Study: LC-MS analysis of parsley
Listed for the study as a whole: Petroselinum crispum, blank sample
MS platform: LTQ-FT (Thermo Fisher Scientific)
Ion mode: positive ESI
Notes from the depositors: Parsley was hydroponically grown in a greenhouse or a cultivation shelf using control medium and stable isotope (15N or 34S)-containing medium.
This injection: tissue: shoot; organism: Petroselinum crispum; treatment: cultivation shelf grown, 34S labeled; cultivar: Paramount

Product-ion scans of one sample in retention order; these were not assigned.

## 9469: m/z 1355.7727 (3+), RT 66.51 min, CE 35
(1796.784,1000)
(1198.241,693)
(1247.392,430)
(1231.903,282)
(1648.147,217)
(1404.081,131)
(1303.907,109)
(1847.272,100)
(1460.687,95)
(1218.907,86)
(1183.205,75)
(1590.933,57)
(1154.741,50)
(1533.803,45)
(1704.530,45)
(570.612,43)
(1338.413,43)
(1591.613,39)
(1554.793,38)
(1192.198,36)
(1748.068,34)
(1297.606,27)
(1303.118,27)
(1788.384,26)
(1269.729,26)
(1797.887,25)
(1534.453,25)
(1739.895,24)

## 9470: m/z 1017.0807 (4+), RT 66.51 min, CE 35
(1156.419,1000)
(1063.898,792)
(1155.544,728)
(970.835,576)
(879.514,563)
(765.883,414)
(1121.100,404)
(914.235,398)
(1120.353,385)
(971.787,384)
(914.879,359)
(1198.881,321)
(878.657,320)
(1184.222,317)
(1183.580,251)
(1000.726,232)
(1248.086,206)
(998.668,206)
(1268.643,201)
(880.328,187)
(1077.409,160)
(951.521,155)
(1269.264,150)
(870.595,148)
(1298.064,146)
(1212.407,141)
(1247.325,138)
(967.365,111)

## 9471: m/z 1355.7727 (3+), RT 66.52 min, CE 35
(1797.220,1000)
(1198.567,680)
(1247.652,318)
(1232.198,179)
(1648.749,122)
(1461.108,86)
(1248.546,85)
(1404.527,78)
(1647.997,72)
(1303.629,64)
(1219.474,62)
(1183.910,60)
(1534.142,57)
(1155.008,57)
(1304.375,56)
(1460.370,56)
(1847.532,55)
(1183.186,51)
(1403.850,49)
(1297.502,48)
(570.470,48)
(1796.247,45)
(1338.680,44)
(1197.928,44)
(1192.565,43)
(1591.872,43)
(1591.032,37)
(1218.741,35)

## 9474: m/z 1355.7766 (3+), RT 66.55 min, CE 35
(1797.053,1000)
(1198.359,729)
(1247.257,231)
(1232.165,220)
(1247.939,169)
(1648.722,125)
(1404.341,119)
(1460.685,111)
(1183.464,100)
(1304.116,96)
(1219.013,94)
(1647.934,93)
(1591.201,73)
(1297.462,55)
(1847.737,53)
(570.521,53)
(1534.428,50)
(1796.228,48)
(1192.540,47)
(1787.907,46)
(1269.808,44)
(1303.240,43)
(1704.763,42)
(1338.496,41)
(1154.806,41)
(1554.748,35)
(1748.334,35)
(1536.751,34)

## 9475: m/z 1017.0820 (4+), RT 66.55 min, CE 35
(1155.815,1000)
(878.789,873)
(970.860,648)
(1248.174,584)
(879.776,470)
(1269.326,446)
(1156.686,392)
(1000.997,369)
(1063.839,341)
(778.126,298)
(765.803,289)
(971.747,276)
(1064.596,258)
(1247.538,249)
(851.495,240)
(1183.806,227)
(1184.576,199)
(958.014,173)
(1120.057,170)
(983.578,129)
(787.326,120)
(914.476,116)
(972.523,113)
(766.911,104)
(908.449,100)
(1219.893,93)
(1120.694,91)
(822.860,90)

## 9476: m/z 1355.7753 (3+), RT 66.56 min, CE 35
(1796.565,1000)
(1198.176,910)
(1797.221,506)
(1247.350,384)
(1648.246,249)
(1231.858,229)
(1847.327,198)
(1403.916,139)
(1460.678,131)
(1304.220,117)
(1303.455,106)
(1534.134,99)
(570.589,96)
(1183.295,89)
(1218.977,83)
(1248.038,83)
(1297.257,81)
(1788.065,72)
(1337.875,71)
(1155.000,70)
(1748.158,54)
(1404.578,52)
(1338.592,47)
(1590.832,47)
(1269.569,46)
(1591.551,43)
(1704.703,43)
(1291.370,41)

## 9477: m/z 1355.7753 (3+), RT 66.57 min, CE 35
(1797.214,1000)
(1198.540,714)
(1247.959,239)
(1232.209,195)
(1247.254,172)
(1648.322,147)
(1461.216,98)
(1796.388,96)
(1303.722,95)
(1404.523,77)
(1219.018,76)
(1847.959,69)
(1304.565,67)
(1649.076,63)
(1192.647,59)
(1338.590,58)
(570.583,55)
(1591.727,53)
(1183.947,53)
(1534.241,48)
(1183.293,45)
(1403.784,44)
(1269.843,42)
(1297.400,42)
(1798.449,40)
(1554.791,37)
(1847.079,36)
(1704.878,35)

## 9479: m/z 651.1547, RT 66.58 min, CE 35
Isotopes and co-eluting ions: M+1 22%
(271.140,1000)
(519.242,664)
(565.231,65)
(432.996,42)
(475.281,40)
(633.236,25)

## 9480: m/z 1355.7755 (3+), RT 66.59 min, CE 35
(1797.020,1000)
(1198.339,642)
(1247.568,404)
(1231.960,221)
(1404.136,121)
(1648.721,115)
(1847.407,102)
(1461.208,93)
(1218.758,70)
(1591.162,58)
(1460.442,58)
(1303.829,55)
(1183.232,55)
(1647.989,55)
(1154.928,50)
(1297.281,49)
(1304.436,45)
(570.563,45)
(1183.903,41)
(1704.783,39)
(1338.010,39)
(1796.177,36)
(1534.671,31)
(1572.760,30)
(1192.746,30)
(1338.693,29)
(1269.879,27)
(1533.996,27)

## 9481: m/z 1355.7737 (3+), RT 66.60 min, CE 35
(1797.280,1000)
(1198.506,595)
(1247.648,314)
(1232.196,202)
(1648.235,143)
(1303.991,118)
(1404.127,99)
(1461.225,88)
(1847.839,86)
(1248.481,71)
(1183.936,71)
(1219.504,65)
(1649.101,63)
(1534.318,60)
(570.546,55)
(1297.530,53)
(1192.905,47)
(1154.928,46)
(1218.802,43)
(1591.896,43)
(1590.971,42)
(1183.266,41)
(1796.232,35)
(1338.169,35)
(1748.598,34)
(1304.945,34)
(1704.849,32)
(1460.422,30)

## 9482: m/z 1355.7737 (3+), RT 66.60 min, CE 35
(1796.742,1000)
(1198.137,528)
(1247.381,361)
(1648.152,192)
(1231.826,169)
(1218.912,99)
(1460.349,94)
(1303.979,75)
(1847.259,72)
(1183.221,70)
(1403.757,63)
(1297.337,59)
(1554.762,53)
(1590.915,51)
(1154.857,46)
(570.432,42)
(1533.946,39)
(1748.325,38)
(1183.872,37)
(1639.126,36)
(1460.969,35)
(1704.444,35)
(1404.522,33)
(1335.297,31)
(1338.114,30)
(1788.117,29)
(1333.520,28)
(1638.132,27)

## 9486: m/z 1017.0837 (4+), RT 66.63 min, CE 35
(1000.685,1000)
(1280.429,127)
(1268.583,125)
(863.828,103)
(1155.590,100)
(930.388,93)
(1212.069,90)
(1109.342,88)
(967.620,84)
(509.248,82)
(1471.667,79)
(893.156,79)
(1349.710,79)
(1246.779,75)
(988.103,74)
(1225.711,68)
(1217.476,67)
(823.346,67)
(970.191,66)
(996.730,65)
(1530.763,65)
(1177.918,64)
(1387.816,63)
(968.785,63)
(990.344,62)
(970.992,61)
(935.823,57)
(1093.043,54)

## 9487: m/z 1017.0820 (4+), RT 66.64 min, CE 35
(1000.726,1000)
(970.816,328)
(1155.365,248)
(995.915,218)
(1001.406,180)
(1120.363,173)
(1063.548,162)
(957.680,132)
(972.727,130)
(914.286,129)
(983.392,122)
(1156.094,120)
(816.703,103)
(979.117,101)
(733.662,97)
(1064.168,95)
(999.595,81)
(885.784,80)
(1231.906,76)
(880.073,75)
(1217.419,75)
(959.159,75)
(1083.844,70)
(772.984,68)
(851.129,68)
(966.877,67)
(1247.708,66)
(796.728,62)

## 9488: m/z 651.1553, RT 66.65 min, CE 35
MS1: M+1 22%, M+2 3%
(271.114,1000)
(519.153,664)
(565.148,59)
(433.131,54)
(475.121,31)
(403.242,22)

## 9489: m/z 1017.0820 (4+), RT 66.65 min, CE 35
(970.822,1000)
(1155.869,944)
(1001.094,569)
(1247.803,479)
(1064.589,453)
(878.923,437)
(1063.808,375)
(1120.822,338)
(1156.804,330)
(1183.517,313)
(914.510,267)
(971.617,248)
(1212.363,247)
(998.148,243)
(879.958,201)
(851.439,196)
(1268.786,185)
(1298.363,168)
(1269.674,165)
(1184.265,154)
(958.066,140)
(1154.765,140)
(1003.952,135)
(972.635,126)
(1077.075,125)
(1119.960,124)
(737.073,123)
(870.637,122)

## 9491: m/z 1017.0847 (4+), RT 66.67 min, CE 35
(1000.520,1000)
(995.732,316)
(987.700,193)
(996.468,151)
(983.805,148)
(893.708,140)
(1224.566,125)
(1280.432,116)
(1211.156,113)
(992.206,111)
(989.891,108)
(1157.442,107)
(1412.499,105)
(986.083,104)
(1083.683,102)
(1001.448,102)
(847.041,98)
(1398.891,95)
(979.701,93)
(1198.472,89)
(1110.358,89)
(941.765,86)
(1344.701,86)
(1214.053,85)
(966.707,85)
(973.397,85)
(999.438,84)
(1111.500,81)

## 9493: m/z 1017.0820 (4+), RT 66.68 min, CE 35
(1000.392,1000)
(1001.078,410)
(996.297,175)
(1007.836,141)
(987.990,117)
(971.252,116)
(972.571,87)
(1344.166,80)
(816.535,77)
(1239.978,77)
(967.172,76)
(1281.388,76)
(958.057,69)
(979.000,69)
(1201.977,68)
(1529.159,63)
(1530.094,61)
(1223.468,60)
(802.765,59)
(1372.699,59)
(1169.782,58)
(1331.927,56)
(893.369,56)
(801.568,55)
(1408.362,54)
(1131.491,53)
(954.701,52)
(899.732,51)

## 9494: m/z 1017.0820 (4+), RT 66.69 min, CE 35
(1000.665,1000)
(1063.833,660)
(1001.344,577)
(971.368,500)
(1155.175,486)
(999.397,336)
(1156.113,274)
(996.739,251)
(1247.893,234)
(878.770,224)
(974.499,192)
(970.533,191)
(1269.181,184)
(972.099,183)
(1092.722,167)
(1413.917,162)
(1198.584,155)
(1120.401,132)
(879.797,129)
(893.072,116)
(1161.240,113)
(1138.966,112)
(1132.755,111)
(1530.386,106)
(1239.599,105)
(1224.489,104)
(777.976,102)
(802.983,100)

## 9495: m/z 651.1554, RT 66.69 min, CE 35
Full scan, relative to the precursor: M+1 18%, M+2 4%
(271.089,1000)
(519.140,669)
(565.220,53)
(433.187,40)
(475.165,28)
(403.160,24)
(633.334,21)

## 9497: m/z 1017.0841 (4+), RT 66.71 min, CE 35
(1000.579,1000)
(1001.334,937)
(992.293,166)
(966.998,164)
(988.071,156)
(1183.431,156)
(1141.678,146)
(971.202,144)
(737.086,132)
(1297.309,130)
(1282.472,113)
(840.449,109)
(1155.097,105)
(802.433,104)
(1165.922,104)
(1211.463,99)
(971.983,89)
(943.263,88)
(930.544,88)
(1497.418,85)
(1348.428,83)
(1347.594,79)
(837.676,77)
(1094.987,76)
(941.143,76)
(950.089,75)
(891.639,73)
(1155.796,72)

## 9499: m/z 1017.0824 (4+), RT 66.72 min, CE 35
(1000.593,1000)
(971.349,252)
(1001.480,203)
(1388.271,199)
(966.715,190)
(996.451,139)
(987.644,138)
(983.418,131)
(988.350,127)
(1159.409,114)
(1405.188,108)
(1225.515,93)
(871.217,91)
(1421.374,87)
(1092.609,87)
(1025.145,85)
(979.720,82)
(1109.020,77)
(1398.243,74)
(1222.274,72)
(733.976,66)
(870.140,66)
(973.166,66)
(953.654,64)
(1371.365,61)
(804.493,60)
(1022.113,56)
(1473.772,56)

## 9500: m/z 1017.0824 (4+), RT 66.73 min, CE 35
(1000.746,1000)
(971.038,462)
(1247.942,286)
(1156.205,261)
(1063.957,245)
(1155.074,233)
(957.837,224)
(1269.019,198)
(878.531,193)
(777.997,193)
(983.807,182)
(1084.973,179)
(1530.232,176)
(972.349,174)
(1005.749,165)
(862.289,164)
(1391.437,163)
(766.034,154)
(1247.141,150)
(1146.744,128)
(979.541,128)
(1198.520,127)
(997.287,125)
(914.509,124)
(966.618,122)
(892.844,120)
(1001.624,114)
(871.049,113)

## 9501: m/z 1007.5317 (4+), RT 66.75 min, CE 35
(922.342,1000)
(1082.538,656)
(1131.455,566)
(1371.055,557)
(923.176,543)
(1217.318,425)
(797.020,411)
(1102.985,402)
(931.922,382)
(788.188,324)
(757.867,324)
(701.079,317)
(923.998,302)
(904.278,288)
(914.592,270)
(1211.661,247)
(726.913,232)
(979.939,219)
(660.865,216)
(1188.199,215)
(789.195,206)
(655.436,202)
(771.079,192)
(1297.071,179)
(792.310,178)
(1216.289,178)
(873.374,178)
(940.246,165)

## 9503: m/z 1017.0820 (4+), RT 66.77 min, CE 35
(1001.164,1000)
(1000.413,954)
(987.518,310)
(901.794,294)
(991.329,223)
(1192.346,194)
(970.209,185)
(754.085,180)
(1093.139,164)
(958.022,160)
(1124.169,158)
(863.557,150)
(956.085,140)
(1217.440,137)
(1082.628,135)
(1175.571,130)
(1347.525,126)
(1132.728,126)
(1141.333,123)
(1542.300,123)
(1344.915,122)
(1404.817,117)
(1109.389,111)
(892.868,111)
(1381.666,109)
(896.689,106)
(1125.947,105)
(952.400,102)

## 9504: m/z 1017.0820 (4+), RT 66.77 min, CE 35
(1063.844,1000)
(970.913,919)
(1000.490,895)
(1120.157,528)
(1156.156,503)
(878.690,458)
(879.381,435)
(1269.498,403)
(914.354,335)
(1001.299,314)
(1155.322,313)
(1183.889,297)
(765.851,289)
(851.323,264)
(1247.930,243)
(971.825,189)
(915.189,183)
(992.681,180)
(1006.670,167)
(815.723,166)
(988.102,147)
(1392.206,141)
(1212.176,138)
(802.202,135)
(1348.408,135)
(1198.886,131)
(1240.575,131)
(778.039,130)

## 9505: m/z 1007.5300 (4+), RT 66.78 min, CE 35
(989.296,1000)
(923.006,904)
(844.406,787)
(370.637,635)
(1083.114,613)
(1182.498,608)
(886.845,570)
(1131.528,543)
(769.294,540)
(624.353,520)
(1365.576,504)
(1082.222,439)
(1431.142,379)
(1072.382,372)
(1074.727,367)
(817.335,352)
(1069.343,330)
(871.599,330)
(1068.703,329)
(961.120,329)
(857.549,323)
(990.373,307)
(998.592,305)
(841.971,286)
(1670.058,285)
(859.448,264)
(842.672,242)
(718.376,242)

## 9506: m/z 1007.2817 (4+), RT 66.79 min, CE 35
(844.513,1000)
(1370.121,457)
(696.744,398)
(958.417,378)
(969.573,340)
(1166.464,338)
(900.646,274)
(699.351,220)
(787.051,219)
(988.720,219)
(682.375,200)
(975.421,180)
(308.135,180)

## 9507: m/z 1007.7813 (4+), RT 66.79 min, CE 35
(1082.739,1000)
(1216.751,831)
(922.967,624)
(1081.532,355)
(1371.441,302)
(914.460,300)
(1079.857,297)
(921.865,257)
(990.626,252)
(979.913,221)
(1239.833,188)
(1166.962,188)
(1187.610,168)
(932.834,165)
(779.405,153)
(905.453,152)
(788.339,145)
(944.647,143)
(900.667,137)
(947.798,130)
(1056.218,130)
(301.165,122)
(931.203,122)
(805.511,121)
(1188.353,115)
(727.293,114)
(1128.380,107)
(778.392,105)

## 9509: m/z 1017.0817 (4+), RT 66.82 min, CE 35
(970.931,1000)
(878.900,692)
(1063.747,665)
(1155.622,615)
(1120.451,342)
(1156.427,341)
(765.707,311)
(1269.565,253)
(777.983,213)
(998.077,213)
(1268.844,190)
(1126.588,164)
(851.112,158)
(1248.077,150)
(1154.684,140)
(1001.480,136)
(1000.610,133)
(879.711,130)
(1212.424,127)
(1183.301,119)
(999.282,116)
(993.389,115)
(971.675,113)
(1247.254,111)
(957.649,94)
(983.647,92)
(914.329,87)
(1029.035,82)

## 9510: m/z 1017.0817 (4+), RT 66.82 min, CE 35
(1000.394,1000)
(1001.149,214)
(987.878,168)
(995.827,162)
(966.975,117)
(951.549,100)
(997.714,91)
(1082.487,75)
(1281.603,68)
(1100.890,64)
(1315.386,57)
(1035.863,56)
(1324.066,55)
(1348.023,53)
(971.613,53)
(1485.050,52)
(953.814,51)
(744.587,49)
(1211.138,49)
(709.470,49)
(642.149,48)
(1124.182,48)
(1076.702,48)
(1092.484,47)
(770.116,46)
(1029.548,46)
(742.131,46)
(1303.825,45)

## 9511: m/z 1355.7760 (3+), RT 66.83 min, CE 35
(1797.495,1000)
(1198.690,704)
(1248.061,368)
(1232.464,179)
(1648.752,169)
(1404.286,128)
(1796.592,123)
(1247.236,107)
(1304.008,103)
(1461.134,98)
(1219.077,76)
(1848.402,68)
(1338.775,66)
(1183.898,61)
(1534.363,60)
(1847.457,60)
(570.555,56)
(1788.469,55)
(1405.104,48)
(1305.013,48)
(1192.797,47)
(1592.210,46)
(1198.007,46)
(1155.235,43)
(1231.822,41)
(1297.693,40)
(1591.261,40)
(1269.698,37)

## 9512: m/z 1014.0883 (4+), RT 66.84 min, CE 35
(1106.210,1000)
(921.435,630)
(1276.151,571)
(994.830,487)
(1134.691,388)
(1266.434,376)
(1190.584,326)
(1161.906,316)
(977.661,300)
(816.646,209)
(1082.499,199)
(1371.599,192)
(1049.703,185)
(1226.911,184)
(1187.729,175)
(895.454,169)
(1226.059,167)
(1239.619,160)
(894.345,155)
(560.160,148)
(970.488,148)
(976.867,147)
(1034.231,146)
(711.468,140)
(725.332,126)
(810.419,126)
(892.388,125)
(947.999,118)

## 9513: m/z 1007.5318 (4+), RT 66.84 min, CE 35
(982.784,1000)
(932.255,552)
(1216.874,527)
(1371.518,496)
(928.880,436)
(873.489,426)
(868.565,399)
(1379.473,386)
(817.170,348)
(1172.241,294)
(1249.701,290)
(344.184,277)
(1173.239,275)
(945.923,274)
(889.758,258)
(945.215,258)
(794.990,240)
(905.584,223)
(682.920,186)
(989.183,186)
(992.429,186)
(324.391,185)
(532.440,167)
(1169.362,167)
(1239.270,167)
(1092.776,149)

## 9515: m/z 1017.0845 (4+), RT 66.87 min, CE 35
(878.756,1000)
(1064.059,938)
(1155.217,792)
(970.491,721)
(1156.267,715)
(1120.210,691)
(971.164,568)
(1268.842,493)
(777.960,484)
(1247.956,457)
(914.265,443)
(1000.735,417)
(765.615,398)
(1183.636,385)
(1247.235,332)
(971.818,313)
(880.063,304)
(1055.052,301)
(879.357,274)
(958.093,247)
(1126.649,208)
(1157.268,200)
(1269.548,180)
(1076.767,179)
(1004.122,173)
(870.925,148)
(999.172,143)
(996.019,141)

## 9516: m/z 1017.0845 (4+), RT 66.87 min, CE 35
(1000.553,1000)
(1001.280,762)
(983.610,489)
(988.021,448)
(980.731,314)
(972.063,301)
(998.792,267)
(901.600,253)
(1005.516,249)
(1660.248,234)
(1266.517,234)
(1069.094,231)
(1435.752,208)
(938.519,199)
(746.948,198)
(992.295,189)
(1466.576,184)
(802.189,184)
(1310.937,184)
(462.074,167)
(1689.195,157)
(809.326,156)
(1603.317,156)
(1344.439,154)
(527.852,149)
(943.657,142)
(1031.319,142)
(1437.256,142)

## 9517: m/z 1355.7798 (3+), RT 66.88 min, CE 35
(1198.642,1000)
(1797.775,770)
(1796.982,760)
(1247.937,555)
(1232.471,254)
(1648.362,163)
(1649.248,134)
(1304.465,131)
(1183.611,117)
(1460.815,104)
(1404.812,95)
(1219.528,93)
(1848.263,93)
(1404.100,79)
(1534.288,75)
(1461.581,74)
(1591.330,72)
(1303.563,70)
(1847.456,68)
(570.537,61)
(1155.436,60)
(1338.032,58)
(1193.196,57)
(1592.199,57)
(1748.774,56)
(1231.810,46)
(1184.358,43)
(1535.185,43)

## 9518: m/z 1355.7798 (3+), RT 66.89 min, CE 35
(1796.567,1000)
(1198.119,539)
(1247.395,363)
(1648.034,182)
(1231.909,158)
(1297.241,151)
(1218.745,133)
(1403.878,125)
(1303.959,122)
(1183.205,104)
(1590.978,97)
(1338.101,91)
(1847.048,91)
(1460.367,89)
(1638.443,81)
(1788.120,80)
(1333.589,76)
(1154.850,73)
(570.625,73)
(1533.842,54)
(1769.482,50)
(1554.824,50)
(1326.766,42)
(1629.869,40)
(1192.424,36)
(1683.179,35)
(1441.102,35)
(1083.407,35)

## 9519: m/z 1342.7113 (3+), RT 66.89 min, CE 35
(1370.822,1000)
(1421.167,811)
(1185.243,723)
(1371.695,687)
(1619.052,500)
(1052.910,479)
(1486.084,416)
(1327.138,339)
(1476.342,339)
(1617.643,336)
(1216.910,323)
(1128.569,307)
(1263.826,307)
(1326.490,306)
(1420.094,291)
(1283.298,290)
(1282.284,259)
(1082.124,258)
(1479.345,243)
(955.498,243)
(1476.994,238)
(1322.526,227)
(787.326,227)
(1229.835,227)
(1477.928,227)
(1008.208,211)
(1070.091,192)
(1183.725,180)

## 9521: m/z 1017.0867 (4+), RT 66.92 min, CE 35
(1000.939,1000)
(987.701,852)
(1000.045,786)
(978.368,587)
(930.586,567)
(929.207,477)
(924.233,442)
(801.939,352)
(1260.891,320)
(1109.188,288)
(1217.238,288)
(922.535,280)
(1211.822,273)
(1313.243,259)
(1276.269,259)
(546.599,244)
(1083.783,237)
(980.398,226)
(998.354,226)
(979.705,226)
(1166.479,214)
(1223.532,213)
(1131.530,205)
(937.614,205)
(836.631,205)
(1143.789,205)
(1158.230,203)
(1201.422,194)

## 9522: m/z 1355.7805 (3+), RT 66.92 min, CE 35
(1198.673,1000)
(1797.805,796)
(1797.029,697)
(1247.609,395)
(1232.430,303)
(1248.528,222)
(1648.311,164)
(1404.625,135)
(1304.047,131)
(1649.069,128)
(1219.132,104)
(1591.747,97)
(1848.347,96)
(1183.539,94)
(1461.005,90)
(1847.548,87)
(570.548,72)
(1534.224,61)
(1297.616,61)
(1461.796,61)
(1192.884,60)
(1535.108,53)
(1304.978,52)
(1788.369,52)
(1460.331,51)
(1155.026,48)
(1219.813,46)
(1184.328,42)

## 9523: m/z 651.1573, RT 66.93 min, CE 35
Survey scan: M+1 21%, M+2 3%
(271.058,1000)
(519.156,622)
(272.095,450)
(520.194,404)
(475.167,59)
(565.154,52)
(433.197,43)
(633.165,38)
(566.179,36)
(434.091,28)
(403.247,23)
(367.077,21)

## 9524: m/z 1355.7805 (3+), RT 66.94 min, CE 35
(1796.602,1000)
(1198.164,518)
(1247.280,348)
(1460.541,187)
(1647.987,187)
(1297.294,128)
(1231.732,118)
(1183.282,116)
(1496.685,112)
(1847.253,109)
(1338.204,85)
(1534.026,83)
(1638.625,82)
(1218.798,79)
(1747.990,70)
(1591.160,67)
(1154.817,62)
(1327.659,58)
(1192.210,57)
(1269.440,56)
(1629.967,54)
(1797.518,51)
(1336.889,49)
(1199.033,46)
(1295.165,45)
(1788.079,45)
(1189.833,45)
(899.452,43)

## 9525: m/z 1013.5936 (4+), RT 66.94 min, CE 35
(921.057,1000)
(1134.796,995)
(856.602,917)
(1190.339,875)
(1105.951,709)
(819.237,676)
(1049.330,465)
(1365.615,459)
(1161.842,427)
(921.686,423)
(748.803,390)
(1425.847,374)
(846.108,373)
(993.482,373)
(1369.982,327)
(1186.405,310)
(918.478,303)
(995.334,293)
(757.871,292)
(959.211,292)
(775.681,290)
(929.181,288)
(977.621,287)
(1097.727,275)
(758.611,258)
(837.821,241)
(1082.233,241)
(1867.037,223)

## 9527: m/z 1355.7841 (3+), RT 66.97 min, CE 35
(1796.982,1000)
(1198.359,575)
(1247.521,339)
(1648.481,201)
(1232.002,173)
(1183.524,90)
(1303.595,89)
(1847.568,71)
(1591.214,71)
(1304.551,69)
(1403.931,69)
(1219.103,63)
(1534.295,62)
(570.522,58)
(1460.412,53)
(1192.644,52)
(1461.122,51)
(1154.817,50)
(1338.637,43)
(1269.593,39)
(1297.419,37)
(1404.649,37)
(1704.735,32)
(1748.624,29)
(1248.561,27)
(1554.860,24)
(1788.136,23)
(1146.648,21)

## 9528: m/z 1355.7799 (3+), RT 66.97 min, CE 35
(1796.799,1000)
(1198.198,729)
(1247.413,424)
(1648.151,242)
(1231.932,186)
(1591.095,113)
(1847.249,109)
(1218.780,106)
(1303.672,101)
(1403.971,86)
(1192.489,85)
(1460.351,79)
(570.554,74)
(1534.014,71)
(1297.374,49)
(1183.306,47)
(1704.464,37)
(1748.079,35)
(1304.299,34)
(1788.794,33)
(1189.865,31)
(1788.029,31)
(1461.094,29)
(1338.211,28)
(1146.615,27)
(1154.741,27)
(1572.919,27)
(1269.579,21)

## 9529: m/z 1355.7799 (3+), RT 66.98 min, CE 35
(1797.271,1000)
(1198.490,623)
(1247.581,336)
(1232.173,204)
(1648.603,204)
(1460.597,109)
(1404.206,105)
(1219.190,97)
(1303.638,72)
(1184.026,69)
(1304.517,64)
(1591.286,63)
(1248.458,61)
(1796.307,58)
(1534.218,57)
(570.489,53)
(1705.166,44)
(1183.275,43)
(1788.676,40)
(1847.314,40)
(1297.298,38)
(1848.167,36)
(1192.933,35)
(1461.356,34)
(1154.815,31)
(1155.465,30)
(1554.779,29)
(1748.661,28)

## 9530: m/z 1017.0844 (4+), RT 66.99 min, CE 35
(1063.971,1000)
(1155.492,870)
(1156.303,838)
(879.611,688)
(970.651,609)
(1269.105,505)
(878.781,401)
(1064.609,385)
(971.456,374)
(765.743,346)
(1247.673,324)
(914.271,312)
(1183.878,304)
(1120.229,276)
(851.313,244)
(1121.089,226)
(999.081,170)
(1076.799,155)
(914.918,155)
(822.451,153)
(766.638,144)
(880.517,140)
(1055.213,134)
(957.516,131)
(1198.139,129)
(1269.795,118)
(1198.753,108)
(1248.582,107)

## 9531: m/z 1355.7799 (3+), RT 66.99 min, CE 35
(1796.578,1000)
(1198.131,688)
(1247.266,319)
(1648.056,180)
(1403.844,140)
(1460.546,116)
(1218.744,111)
(1183.336,102)
(1297.201,101)
(1304.329,80)
(1136.780,78)
(1303.044,77)
(1231.728,69)
(1337.693,66)
(1554.938,64)
(1154.760,64)
(1269.608,60)
(1637.855,51)
(570.621,49)
(1787.811,43)
(1704.524,41)
(1382.935,41)
(1238.353,41)
(1518.998,40)
(1682.893,38)
(1716.742,36)
(879.159,35)
(1797.572,33)

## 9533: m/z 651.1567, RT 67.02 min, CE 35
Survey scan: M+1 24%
(271.125,1000)
(519.149,706)
(565.200,64)
(433.103,49)
(475.163,41)

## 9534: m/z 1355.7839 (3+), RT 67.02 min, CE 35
(1797.014,1000)
(1198.331,704)
(1247.310,234)
(1232.015,196)
(1247.963,189)
(1460.691,118)
(1648.601,110)
(1183.561,90)
(1648.001,90)
(1404.501,83)
(1591.165,79)
(1534.222,75)
(1219.071,73)
(1304.448,63)
(1338.073,61)
(1303.806,61)
(1154.987,60)
(1796.264,58)
(1192.365,55)
(1847.777,55)
(1297.326,54)
(570.592,53)
(1403.757,50)
(1847.167,43)
(1748.226,38)
(1303.201,38)
(1269.780,38)
(1554.885,36)

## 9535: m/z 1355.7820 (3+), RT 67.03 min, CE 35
(1796.797,1000)
(1198.232,660)
(1247.148,277)
(1231.935,190)
(1648.149,174)
(1403.916,136)
(1247.826,134)
(1304.000,107)
(1534.124,97)
(1218.724,93)
(1460.315,92)
(1183.246,70)
(570.530,60)
(1788.164,57)
(1704.944,54)
(1847.719,51)
(1461.033,50)
(1199.172,45)
(1338.096,42)
(1269.574,42)
(1554.744,39)
(1303.088,37)
(1847.089,36)
(1537.366,36)
(1263.481,35)
(1192.276,34)
(1590.927,34)
(1154.765,32)
